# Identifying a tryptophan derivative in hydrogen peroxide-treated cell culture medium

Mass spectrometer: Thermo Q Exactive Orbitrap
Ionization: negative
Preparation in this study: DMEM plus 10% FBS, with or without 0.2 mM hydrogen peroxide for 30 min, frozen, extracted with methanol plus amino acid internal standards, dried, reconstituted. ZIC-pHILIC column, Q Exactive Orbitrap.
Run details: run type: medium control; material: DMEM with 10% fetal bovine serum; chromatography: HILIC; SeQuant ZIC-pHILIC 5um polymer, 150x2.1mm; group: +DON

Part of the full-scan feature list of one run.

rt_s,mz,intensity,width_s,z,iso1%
1042,131.082,1.4e5,26,1,6
1042,174.955,7.2e4,11,-,-
1044,91.039,7.6e4,53,-,-
1044,94.996,5.3e4,31,-,-
1044,131.035,2.4e4,8,-,-
1044,136.051,2.3e4,15,-,-
1046,74.993,2.4e5,222,-,-
1046,174.954,8.5e4,54,-,-
1047,93.018,5.1e4,15,-,-
1049,117.928,4.0e4,86,-,-
1053,152.970,3.2e4,237,-,-
1056,94.963,4.7e4,37,-,-
1064,93.018,5.1e4,7,-,-
1069,93.018,4.7e4,7,-,-
1071,134.864,2.7e4,17,-,-
1072,114.935,1.1e5,114,-,-
1072,94.997,5.1e4,11,-,-
1074,132.867,4.3e4,19,-,-
1078,93.018,5.1e4,22,-,-
1079,114.935,1.0e5,24,-,-
1082,83.024,1.4e5,84,-,-
1082,110.035,3.6e4,28,-,-
1082,105.045,3.0e4,24,-,-
1083,194.939,4.6e4,261,-,-
1083,196.976,2.8e4,13,-,-
1083,68.013,2.4e4,25,-,-
1086,272.883,9.6e4,22,-,-
1086,94.963,4.9e4,32,-,-
1087,195.905,8.8e4,18,1,9
1087,132.056,7.9e4,20,1,7
1087,122.035,5.5e4,20,-,-
1087,246.930,2.9e4,163,-,-
1087,150.066,2.7e4,28,-,-
1087,121.040,2.3e4,29,-,-
1089,109.040,1.4e5,26,-,-
1089,91.029,6.1e4,18,-,-
1089,117.928,5.9e4,22,-,-
1089,123.055,3.2e4,26,-,-
1090,163.062,6.1e4,21,-,-
1090,136.051,5.5e4,24,-,-
1090,94.996,5.1e4,18,-,-
1090,133.051,4.3e4,28,-,-
1090,121.051,3.7e4,25,-,-
1090,157.051,3.0e4,14,-,-
1090,134.035,2.8e4,21,-,-
1090,175.062,2.5e4,26,-,-
1092,148.051,5.2e4,20,-,-
1092,120.056,4.0e4,18,-,-
1093,107.043,4.5e4,18,-,-
1093,149.046,3.1e4,20,-,-
1093,147.067,2.4e4,26,-,-
1100,94.996,5.1e4,15,-,-
1104,188.954,2.6e4,161,-,-
1107,94.963,4.9e4,7,-,-
1108,114.932,6.2e4,11,-,-
1108,150.937,2.6e4,229,-,-
1110,74.993,2.4e5,81,-,-
1110,262.908,3.1e4,163,-,-
1111,92.024,6.0e4,11,-,-
1117,174.954,8.4e4,24,-,-
1121,92.024,5.2e4,6,-,-
1122,91.039,8.4e4,32,-,-
1124,173.957,1.4e5,398,-,-
1125,93.018,5.0e4,10,-,-
1125,91.005,2.2e4,32,-,-
1127,137.035,2.6e4,585,-,-
1128,96.976,2.1e5,578,-,-
1128,94.996,5.4e4,19,-,-
1128,145.051,5.0e4,8,-,-
1128,131.035,4.0e4,7,-,-
1128,225.004,2.7e4,15,-,-
1129,93.018,5.5e4,14,-,-
1129,285.038,3.6e4,26,-,-
1129,251.062,2.2e4,27,-,-
1131,313.186,3.9e4,21,-,-
1132,203.088,7.4e4,27,-,-
1135,219.066,7.3e4,26,1,9
1135,94.962,4.7e4,14,-,-
1135,265.057,3.2e4,26,-,-
1135,243.081,2.6e4,27,-,-
1136,319.064,1.3e5,21,1,6
1136,146.965,7.6e4,24,-,-
1136,152.108,2.3e4,21,-,-
1136,321.200,2.2e4,23,-,-
1137,185.090,1.0e5,24,1,5
1137,327.078,3.7e4,23,-,-
1137,211.103,2.4e4,24,-,-
1139,114.935,1.0e5,318,-,-
1139,94.963,4.0e4,21,-,-
1139,229.080,3.8e4,28,-,-
1139,193.104,3.6e4,21,-,-
1142,94.996,5.3e4,18,-,-
1144,93.018,4.8e4,8,-,-
1145,91.029,4.5e4,12,-,-
1145,107.043,2.7e4,13,-,-
1148,94.963,5.1e4,56,-,-
1149,107.035,1.9e5,12,1,3
1149,92.024,6.0e4,49,-,-
1149,132.056,5.4e4,12,-,-
1149,131.035,5.2e4,9,-,-
1149,145.051,5.2e4,11,-,-
1149,122.035,5.0e4,11,-,-
1149,163.062,4.5e4,12,-,-
1149,148.051,4.4e4,12,-,-
1149,136.051,3.9e4,11,-,-
1149,121.051,2.7e4,12,-,-
1149,134.035,2.5e4,13,-,-
1152,91.029,3.0e4,42,-,-
1156,93.018,5.6e4,11,-,-
1157,237.950,2.2e4,135,-,-
1159,313.931,1.1e5,234,1,15
1161,194.939,4.5e4,27,-,-
1164,236.953,2.7e4,292,-,-
1166,93.018,5.3e4,17,-,-
1173,94.963,3.3e4,10,-,-
1175,94.963,5.3e4,32,-,-
1177,94.996,4.9e4,14,-,-
1179,310.902,3.1e4,61,1,20
1181,172.916,2.2e4,32,-,-
1185,174.954,9.5e4,118,-,-
1186,154.946,2.6e5,424,-,-
1187,74.993,2.5e5,269,-,-
1187,105.935,1.7e5,296,-,-
1187,232.924,1.5e5,373,-,-
1187,107.933,7.8e4,558,-,-
1187,94.996,5.2e4,9,-,-
1187,155.946,2.6e4,310,-,-
1189,93.018,6.1e4,20,-,-
1192,107.035,6.8e4,14,-,-
1192,94.963,5.0e4,12,-,-
1192,92.024,4.5e4,21,-,-
1192,91.005,2.4e4,28,-,-
1192,173.062,2.3e4,9,-,-
1194,195.086,1.8e5,29,1,7
1194,235.079,4.6e4,33,-,-
1195,229.062,4.8e4,30,-,-
1195,156.077,3.0e4,25,-,-
1195,233.924,2.4e4,287,-,-
1195,173.063,2.4e4,10,-,-
1197,94.963,4.8e4,18,-,-
1197,379.207,2.5e4,21,-,-
1198,138.092,1.8e5,28,-,-
1198,91.039,9.2e4,70,-,-
1198,239.070,3.6e4,28,-,-
1198,213.084,3.3e4,29,-,-
1198,174.101,2.9e4,21,-,-
1199,92.024,4.2e4,14,-,-
1199,178.059,3.0e4,32,-,-
1201,182.109,9.6e4,26,-,-
1201,146.965,6.2e4,41,-,-
1201,93.018,5.6e4,9,-,-
1201,182.115,3.1e4,29,-,-
1201,118.917,2.2e4,35,-,-
1203,205.094,1.3e5,29,-,-
1203,98.966,7.5e4,186,-,-
1203,223.092,2.8e4,29,-,-
1204,245.087,3.3e4,30,-,-
1206,91.039,1.0e5,9,-,-
1207,94.996,5.3e4,18,-,-
1215,91.005,2.2e4,17,-,-
1223,116.928,2.1e5,147,-,-
1223,75.993,2.8e4,547,-,-
1224,94.996,4.9e4,8,-,-
1226,134.960,4.2e4,502,-,-
1230,91.039,1.0e5,54,-,-
1230,94.962,4.5e4,7,-,-
1234,107.035,1.4e5,43,-,-
1234,132.056,4.3e4,44,-,-
1234,122.035,3.4e4,43,-,-
1234,148.051,2.9e4,44,-,-
1235,83.024,9.5e4,43,-,-
1235,94.963,4.4e4,17,-,-
1235,194.939,3.7e4,34,-,-
1245,92.024,5.6e4,55,-,-
1245,94.997,4.7e4,20,-,-
1245,136.051,2.8e4,62,-,-
1246,194.939,3.7e4,12,-,-
1249,131.035,3.1e4,33,-,-
1252,94.963,4.7e4,33,-,-
1252,163.062,3.8e4,36,-,-
1252,145.051,3.3e4,35,-,-
1252,91.029,3.2e4,96,-,-
1259,93.018,5.6e4,47,-,-
1260,148.961,5.3e4,426,-,-
1260,94.997,4.7e4,11,-,-
1264,192.909,2.7e4,200,-,-
1270,93.018,4.9e4,8,-,-
1280,93.018,5.8e4,11,-,-
1288,194.939,3.5e4,8,-,-
1299,91.039,1.1e5,72,-,-
1300,194.939,3.4e4,8,-,-
1302,91.005,2.3e4,19,-,-
1307,93.018,5.5e4,8,-,-
1314,92.024,4.9e4,33,-,-
1315,93.018,6.1e4,7,-,-
1317,328.925,8.8e4,191,-,-
1317,94.997,4.2e4,18,-,-
1320,105.935,1.5e5,56,-,-
1320,91.037,2.3e4,17,-,-
1324,194.939,4.0e4,17,-,-
1329,93.018,5.4e4,12,-,-
1331,406.903,1.3e5,178,-,-
1331,83.024,9.9e4,158,-,-
1331,168.948,2.9e4,259,-,-
1335,194.939,3.7e4,82,-,-
1336,250.948,8.5e4,227,-,-
1336,314.886,3.7e4,217,-,-
1336,76.990,3.4e4,557,-,-
1336,188.954,2.7e4,198,-,-
1336,256.891,2.6e4,202,-,-
1336,407.902,2.6e4,178,-,-
1339,94.963,4.4e4,31,-,-
1339,91.005,2.2e4,31,-,-
1343,93.018,5.8e4,28,-,-
1346,92.024,6.3e4,139,-,-
1346,91.029,2.8e4,41,-,-
1346,136.051,2.5e4,8,-,-
1350,91.039,9.6e4,8,-,-
1361,286.047,4.9e4,224,-,-
1363,154.959,5.4e4,235,-,-
1365,93.018,5.1e4,8,-,-
1374,91.006,2.3e4,43,-,-
1382,93.018,6.1e4,22,-,-
1404,254.919,5.1e4,208,-,-
1404,91.005,2.5e4,94,-,-
1408,123.901,2.3e5,275,-,-
1412,194.939,2.7e4,32,-,-
1417,91.039,1.1e5,57,-,-
1417,93.018,6.3e4,29,-,-
1417,91.037,2.5e4,86,-,-
1417,212.834,2.4e4,103,-,-
1418,94.996,4.8e4,86,-,-
1421,118.008,6.3e4,192,-,-
1422,114.935,1.0e5,11,-,-
1424,132.867,4.0e4,104,-,-
1425,98.966,6.6e4,15,-,-
1425,214.833,2.3e4,111,-,-
1426,158.908,7.3e4,26,-,-
1426,94.997,4.3e4,21,-,-
1426,200.898,2.3e4,28,-,-
1426,203.834,2.2e4,197,-,-
1428,156.908,2.2e5,29,-,-
1428,160.909,6.9e4,28,-,-
1428,121.939,2.2e4,32,-,-
1431,172.970,1.7e5,238,-,-
1431,157.908,5.0e4,25,-,-
1432,98.966,6.2e4,6,-,-
1437,91.039,1.2e5,21,-,-
1437,98.966,6.3e4,6,-,-
1439,114.937,3.6e4,16,-,-
1442,116.959,5.8e4,552,-,-
1443,146.965,2.5e5,54,-,-
1447,120.971,2.1e5,163,-,-
1447,91.039,1.3e5,10,-,-
1447,98.966,6.7e4,23,-,-
1447,194.952,5.3e4,100,-,-
1448,178.975,5.4e4,11,-,-
1450,105.935,1.7e5,103,-,-
1450,140.965,1.2e5,255,1,12
1450,134.985,8.6e4,20,-,-
1450,204.913,6.0e4,18,-,-
1450,182.931,2.4e4,10,-,-
1452,222.915,2.2e5,23,-,-
1452,180.957,1.5e5,22,-,-
1452,158.934,1.1e5,15,-,-
1452,158.943,6.9e4,9,-,-
1452,101.980,5.8e4,16,-,-
1452,160.964,5.1e4,10,-,-
1452,178.933,2.8e4,8,-,-
1452,194.868,2.4e4,98,-,-
1454,262.907,1.8e5,12,-,-
1454,328.879,1.7e5,22,-,-
1454,246.930,1.3e5,15,-,-
1454,292.908,7.1e4,10,-,-
1454,196.935,5.3e4,12,-,-
1454,330.871,5.1e4,8,-,-
1456,336.889,1.1e5,6,-,-
1456,266.929,1.0e5,14,-,-
1456,250.920,1.0e5,12,-,-
1456,224.906,9.5e4,20,-,-
1456,434.844,8.6e4,8,-,-
1456,312.887,5.3e4,8,-,-
1458,311.891,2.2e5,44,-,-
1458,291.895,2.1e5,29,-,-
1458,372.893,1.0e5,20,-,-
1458,356.885,9.9e4,6,-,-
1460,364.874,1.5e5,42,-,-
1460,397.860,1.4e5,19,-,-
1460,68.600,1.4e5,33,-,-
1460,303.903,1.3e5,47,-,-
1460,417.856,9.5e4,10,-,-
1460,121.881,8.7e4,42,-,-
1460,279.348,7.6e4,16,-,-
1462,714.817,2.6e5,29,-,-
1462,123.970,2.5e5,44,-,-
1462,241.921,1.9e5,33,-,-
1462,91.039,1.6e5,37,-,-
1462,187.000,1.1e5,23,-,-
1462,133.889,1.1e5,14,-,-
1462,394.851,9.5e4,16,-,-
1462,238.913,9.2e4,12,-,-
1462,78.487,7.8e4,8,-,-
1462,131.310,7.3e4,19,-,-
1464,74.269,2.5e5,12,-,-
1464,144.942,1.9e5,27,-,-
1464,695.466,1.7e5,23,-,-
1464,727.782,1.7e5,30,-,-
1464,600.336,1.6e5,25,-,-
1464,353.547,1.3e5,10,-,-
1464,369.386,1.3e5,31,-,-
1464,112.022,1.3e5,34,-,-
1464,367.752,1.2e5,27,-,-
1464,432.857,1.2e5,25,-,-
1464,717.448,1.1e5,35,-,-
1464,100.565,1.0e5,33,-,-
1464,558.845,9.5e4,32,-,-
1464,752.769,9.4e4,14,-,-
1464,332.901,8.4e4,18,-,-
1464,138.424,8.3e4,16,-,-
1464,194.646,8.2e4,38,-,-
1464,78.294,7.6e4,37,-,-
1466,505.362,2.4e5,23,-,-
1466,650.844,2.1e5,28,-,-
1466,124.971,1.8e5,48,-,-
1466,122.992,1.7e5,39,-,-
1466,569.836,1.6e5,25,-,-
1466,358.909,1.6e5,30,-,-
1466,326.406,1.5e5,32,-,-
1466,166.996,1.5e5,41,-,-
1466,366.884,1.4e5,10,-,-
1466,809.792,1.4e5,27,-,-
1466,258.559,1.3e5,33,-,-
1466,450.842,1.3e5,12,-,-
1466,223.511,9.7e4,31,-,-
1466,862.774,9.2e4,14,-,-
1466,88.387,8.8e4,30,-,-
1468,337.897,2.6e5,28,-,-
1468,800.773,2.6e5,21,-,-
1468,347.768,2.3e5,34,-,-
1468,756.808,2.3e5,16,-,-
1468,527.331,2.2e5,25,-,-
1468,983.674,2.2e5,25,-,-
1468,864.720,1.9e5,35,-,-
1468,548.829,1.6e5,30,-,-
1468,789.740,1.6e5,23,-,-
1468,123.016,1.6e5,23,-,-
1468,608.852,1.6e5,34,-,-
1468,547.353,1.5e5,18,-,-
1468,638.161,1.4e5,18,-,-
1468,692.783,1.4e5,30,-,-
1468,180.925,1.3e5,40,-,-
1468,93.243,1.3e5,23,-,-
1468,684.319,1.3e5,16,-,-
1468,346.888,1.3e5,23,-,-
1468,496.344,1.2e5,18,-,-
1468,840.792,1.2e5,16,-,-
1468,580.326,1.1e5,28,-,-
1468,249.956,1.0e5,14,-,-
1468,472.840,8.9e4,35,-,-
1468,246.898,8.1e4,23,-,-
1468,264.899,7.8e4,22,-,-
1468,206.896,6.3e4,19,-,-
1470,833.747,2.5e5,24,-,-
1470,860.049,2.4e5,23,-,-
1470,313.918,2.4e5,35,-,-
1470,353.889,2.2e5,34,-,-
1470,842.764,1.9e5,24,-,-
1470,474.862,1.9e5,23,-,-
1470,85.453,1.8e5,27,-,-
1470,68.601,1.7e5,26,-,-
1470,688.138,1.7e5,23,-,-
1470,91.416,1.5e5,16,-,-
1470,853.756,1.5e5,33,-,-
1470,558.344,1.4e5,28,-,-
1470,882.783,1.3e5,18,-,-
1470,719.431,1.3e5,18,-,-
1470,362.891,1.3e5,33,-,-
1470,878.212,1.2e5,24,-,-
1470,661.450,1.2e5,14,-,-
1470,229.938,1.1e5,27,-,-
1470,723.459,1.1e5,24,-,-
1470,774.753,1.1e5,14,-,-
1470,133.888,1.0e5,30,-,-
1470,95.962,9.0e4,25,-,-
1470,803.404,7.5e4,16,-,-
1470,88.387,6.5e4,25,-,-
1473,335.005,2.6e5,29,-,-
1473,163.073,2.5e5,21,-,-
1473,866.720,2.3e5,21,-,-
1473,417.895,2.2e5,16,-,-
1473,122.991,2.1e5,35,-,-
1473,732.429,2.0e5,23,-,-
1473,725.808,1.7e5,31,-,-
1473,716.133,1.6e5,23,-,-
1473,81.990,1.6e5,23,-,-
1473,248.972,1.6e5,21,-,-
1473,162.847,1.5e5,24,-,-
1473,101.040,1.5e5,21,-,-
1473,485.353,1.4e5,33,-,-
1473,69.786,1.3e5,14,-,-
